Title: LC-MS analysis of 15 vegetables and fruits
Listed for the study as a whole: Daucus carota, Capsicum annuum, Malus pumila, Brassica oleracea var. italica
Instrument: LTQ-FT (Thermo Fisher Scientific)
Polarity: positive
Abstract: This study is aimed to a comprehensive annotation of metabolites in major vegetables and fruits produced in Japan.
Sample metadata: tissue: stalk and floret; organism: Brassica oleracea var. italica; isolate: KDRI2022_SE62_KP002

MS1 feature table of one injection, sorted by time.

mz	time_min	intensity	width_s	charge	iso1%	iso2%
793.330	50.58	8.2e4	23	1	42	-
370.259	50.58	6.2e4	19	-	-	-
793.493	50.58	2.5e4	18	1	42	-
546.247	50.58	2.4e4	14	-	-	-
474.284	50.58	1.2e4	15	-	-	-
511.319	50.64	4.5e4	19	-	-	-
347.027	50.64	3.2e4	22	-	-	-
472.148	50.64	2.1e4	19	-	-	-
567.094	50.64	1.9e4	15	-	-	-
698.355	50.64	1.9e4	31	-	-	-
1380.933	50.64	1.3e4	32	-	-	-
897.533	50.77	1.8e4	27	-	-	-
551.141	50.84	1.0e5	21	1	29	-
620.323	50.84	8.2e4	18	-	-	-
779.312	50.84	3.5e4	21	1	60	-
593.187	50.93	2.7e4	16	-	-	-
647.272	50.99	1.2e5	20	1	42	-
437.101	50.99	3.5e4	20	-	-	-
679.222	51.04	1.0e5	18	1	36	-
474.233	51.04	7.0e4	18	-	-	-
502.264	51.04	5.8e4	14	-	-	-
964.821	51.04	1.8e4	39	-	-	-
572.266	51.04	1.1e4	21	-	-	-
983.279	51.10	4.6e4	25	1	51	-
614.738	51.10	4.3e4	107	-	-	-
520.638	51.10	3.2e4	21	-	-	-
999.252	51.10	3.2e4	31	-	-	-
687.334	51.10	1.7e4	50	-	-	-
846.069	51.10	1.6e4	28	-	-	-
736.922	51.10	1.6e4	17	-	-	-
681.414	51.10	1.5e4	75	-	-	-
737.680	51.10	9.7e3	14	-	-	-
736.813	51.10	9.1e3	14	-	-	-
736.766	51.10	9.1e3	33	-	-	-
528.626	51.17	5.8e4	21	2	42	-
453.085	51.17	4.1e4	25	-	-	-
980.771	51.17	3.4e4	17	-	-	-
351.108	51.17	3.0e4	17	-	-	-
988.763	51.17	2.9e4	17	-	-	-
613.786	51.17	2.8e4	36	-	-	-
736.972	51.17	2.7e4	14	-	-	-
736.234	51.17	2.0e4	19	-	-	-
989.753	51.17	1.8e4	14	-	-	-
736.516	51.17	1.7e4	43	-	-	-
680.394	51.17	1.5e4	22	-	-	-
736.868	51.17	1.5e4	14	-	-	-
207.065	51.17	1.5e4	14	-	-	-
237.087	51.28	1.0e4	17	-	-	-
575.286	51.35	4.7e4	19	-	-	-
573.271	51.35	4.7e4	19	-	-	-
635.271	51.35	4.4e4	19	-	-	-
531.169	51.35	1.9e4	24	-	-	-
458.289	51.35	1.8e4	29	-	-	-
362.254	51.35	1.2e4	52	-	-	-
601.265	51.44	4.7e4	19	-	-	-
428.299	51.54	1.7e4	33	-	-	-
331.205	51.54	1.6e4	15	-	-	-
423.222	51.60	1.3e5	15	-	-	-
440.250	51.60	5.5e4	15	-	-	-
207.159	51.60	9.9e3	49	-	-	-
515.176	51.70	1.3e5	19	-	-	-
225.149	51.70	9.7e4	23	-	-	-
513.620	51.70	5.8e4	18	-	-	-
953.272	51.70	4.0e4	18	1	55	-
969.248	51.70	3.5e4	23	-	-	-
351.107	51.70	2.8e4	19	-	-	-
339.107	51.70	2.8e4	18	-	-	-
288.217	51.70	2.2e4	23	-	-	-
847.068	51.70	2.1e4	68	-	-	-
707.457	51.70	2.0e4	15	-	-	-
613.687	51.77	2.0e4	161	-	-	-
675.749	51.85	7.8e4	50	-	-	-
441.184	51.85	5.7e4	21	-	-	-
748.642	51.85	5.1e4	36	-	-	-
964.818	51.85	4.5e4	44	-	-	-
967.423	51.85	4.1e4	28	-	-	-
610.566	51.85	3.4e4	57	-	-	-
751.769	51.85	2.2e4	49	-	-	-
527.287	51.92	1.2e5	26	-	-	-
673.219	51.92	7.8e4	44	-	-	-
612.645	51.92	6.2e4	55	-	-	-
747.086	51.92	5.5e4	50	-	-	-
843.092	51.92	5.3e4	77	-	-	-
671.962	51.92	5.0e4	36	-	-	-
847.324	51.92	4.9e4	21	1	54	-
851.603	51.92	4.0e4	16	-	-	-
615.791	51.92	3.6e4	33	-	-	-
851.686	51.92	3.1e4	21	-	-	-
851.827	51.92	2.5e4	21	-	-	-
852.077	51.92	2.5e4	21	-	-	-
879.307	51.92	2.0e4	26	-	-	-
749.429	51.92	1.6e4	26	-	-	-
745.545	51.92	1.3e4	34	-	-	-
850.602	51.92	1.0e4	21	-	-	-
852.190	51.99	8.4e4	21	-	-	-
441.295	51.99	7.7e4	21	-	-	-
614.737	51.99	7.5e4	36	-	-	-
341.207	51.99	7.2e4	16	-	-	-
453.138	51.99	5.6e4	26	2	56	-
883.343	51.99	5.4e4	17	-	-	-
423.285	51.99	4.3e4	16	-	-	-
465.666	51.99	3.7e4	26	-	-	-
736.526	51.99	2.7e4	45	-	-	-
851.756	51.99	2.4e4	21	-	-	-
850.892	51.99	1.7e4	21	-	-	-
850.813	51.99	1.7e4	16	-	-	-
740.221	52.05	9.3e4	21	-	-	-
839.165	52.05	2.3e4	55	-	-	-
978.324	52.12	6.0e4	17	-	-	-
372.274	52.12	4.0e4	22	-	-	-
933.304	52.12	3.2e4	18	-	-	-
870.319	52.12	1.7e4	22	2	167	-
647.272	52.20	9.5e4	23	1	36	-
460.181	52.20	3.5e4	18	-	-	-
845.529	52.28	6.0e4	19	-	-	-
863.538	52.28	3.9e4	19	-	-	-
756.417	52.28	2.9e4	19	-	-	-
510.247	52.36	6.9e4	19	-	-	-
471.090	52.36	3.6e4	19	-	-	-
414.261	52.36	1.6e4	19	-	-	-
839.149	52.36	1.2e4	24	-	-	-
370.121	52.36	9.3e3	33	-	-	-
171.076	52.44	2.9e4	1658	-	-	-
738.402	52.44	2.6e4	18	-	-	-
771.456	52.44	2.3e4	14	-	-	-
649.288	52.51	2.2e4	24	-	-	-
318.227	52.58	1.0e5	24	-	-	-
283.190	52.58	9.4e4	24	-	-	-
265.179	52.58	8.3e4	29	-	-	-
247.169	52.58	3.3e4	19	-	-	-
903.294	52.67	2.7e4	33	-	-	-
721.437	52.67	1.4e4	24	-	-	-
309.206	52.67	9.7e3	43	-	-	-
948.313	52.75	1.3e5	24	1	48	-
340.212	52.75	2.5e4	20	-	-	-
255.159	52.75	1.8e4	29	-	-	-
418.280	52.75	1.2e4	32	-	-	-
395.133	52.83	6.9e4	19	-	-	-
435.126	52.83	6.4e4	19	-	-	-
451.100	52.83	5.8e4	19	-	-	-
377.123	52.83	5.2e4	19	-	-	-
482.260	52.83	4.0e4	18	-	-	-
803.509	52.83	1.4e4	18	-	-	-
839.176	52.83	1.1e4	37	-	-	-
438.235	52.91	6.0e4	28	-	-	-
403.196	52.91	2.9e4	18	-	-	-
447.222	52.91	2.8e4	18	-	-	-
465.233	52.91	2.6e4	18	-	-	-
287.223	52.91	1.2e4	52	-	-	-
575.286	52.99	6.5e4	18	-	-	-
602.310	53.06	1.0e5	18	-	-	-
888.292	53.06	9.5e4	13	1	45	-
531.207	53.06	8.8e4	18	-	-	-
554.190	53.06	8.7e4	28	1	29	-
646.276	53.06	6.0e4	18	1	45	-
632.108	53.06	1.6e4	33	-	-	-
717.350	53.06	8.0e3	49	-	-	-
807.309	53.14	2.5e4	22	-	-	-
775.935	53.21	2.3e4	30	-	-	-
442.315	53.21	2.0e4	26	-	-	-
659.329	53.21	7.9e3	35	-	-	-
207.159	53.39	5.9e4	27	-	-	-
757.475	53.39	5.1e4	27	-	-	-
915.574	53.49	1.4e4	30	-	-	-
847.061	53.58	1.2e4	83	-	-	-
527.286	53.65	3.9e4	24	-	-	-
750.202	53.65	3.7e4	105	-	-	-
445.140	53.65	3.2e4	18	-	-	-
748.640	53.65	3.0e4	232	-	-	-
457.667	53.65	2.8e4	24	-	-	-
959.672	53.65	2.0e4	39	-	-	-
839.167	53.65	1.4e4	98	-	-	-
847.050	53.65	1.2e4	49	-	-	-
845.078	53.65	8.8e3	58	-	-	-
833.338	53.72	6.5e4	18	1	62	-
511.291	53.72	3.5e4	18	-	-	-
962.246	53.72	2.5e4	155	-	-	-
674.482	53.72	2.2e4	215	-	-	-
198.185	53.72	1.9e4	1533	-	-	-
431.123	53.80	3.9e4	27	-	-	-
520.206	53.88	8.0e4	18	-	-	-
353.134	53.88	6.8e4	22	-	-	-
485.168	53.88	3.0e4	18	-	-	-
336.108	53.95	1.3e5	22	-	-	-
619.275	53.95	4.4e4	22	-	-	-
393.201	54.02	4.1e4	19	-	-	-
978.321	54.02	3.0e4	19	-	-	-
766.925	54.02	1.2e4	18	-	-	-
889.552	54.10	5.7e4	64	1	53	32
863.344	54.10	4.7e4	13	-	-	-
460.147	54.10	3.7e4	25	-	-	-
715.465	54.10	2.6e4	30	-	-	-
733.478	54.10	2.6e4	21	-	-	-
610.565	54.10	2.1e4	204	-	-	-
615.790	54.10	1.9e4	87	-	-	-
871.541	54.18	7.7e4	41	1	51	20
325.211	54.27	8.1e3	63	-	-	-
885.279	54.46	8.1e4	29	-	-	-
948.312	54.46	6.8e4	24	-	-	-
766.424	54.46	1.6e4	72	-	-	-
